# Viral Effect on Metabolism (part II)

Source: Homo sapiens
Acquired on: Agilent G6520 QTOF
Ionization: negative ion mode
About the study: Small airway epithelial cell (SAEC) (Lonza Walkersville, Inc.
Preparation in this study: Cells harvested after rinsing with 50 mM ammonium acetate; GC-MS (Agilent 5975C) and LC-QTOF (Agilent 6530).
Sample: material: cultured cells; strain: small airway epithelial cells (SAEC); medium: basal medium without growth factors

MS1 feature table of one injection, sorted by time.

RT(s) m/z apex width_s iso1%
813 908.053 9.7e2 196 -
813 706.994 9.4e2 62 -
814 538.958 2.6e3 10 -
814 430.971 2.1e3 13 -
814 196.994 1.3e3 43 -
814 260.881 1.3e3 22 -
814 215.035 1.0e3 22 -
815 351.094 1.1e3 42 -
815 130.993 1.0e3 34 -
816 609.356 1.2e3 12 -
816 154.061 1.0e3 47 -
817 607.383 2.4e3 298 -
817 168.036 1.8e3 5 -
817 501.266 9.5e2 43 -
818 182.058 2.2e3 13 -
818 230.989 1.4e3 19 -
819 275.105 1.4e3 33 -
819 180.992 1.3e3 18 -
819 244.056 1.3e3 19 -
819 258.919 1.2e3 14 -
819 471.262 1.1e3 11 -
819 263.102 1.1e3 34 -
819 271.015 1.1e3 9 -
820 326.851 1.5e3 61 -
820 462.274 1.0e3 5 -
821 244.906 2.1e3 62 -
821 414.252 1.4e3 56 -
821 242.079 1.3e3 17 -
821 215.035 1.1e3 57 -
822 255.026 1.8e3 32 -
822 475.299 1.6e3 41 -
822 488.960 1.6e3 16 -
822 78.960 1.2e3 10 -
823 96.970 1.7e3 18 -
823 380.975 1.7e3 20 -
824 418.251 1.2e3 11 -
824 236.862 1.0e3 15 -
825 470.254 1.6e3 50 -
825 228.935 9.5e2 8 -
826 291.101 1.7e3 47 -
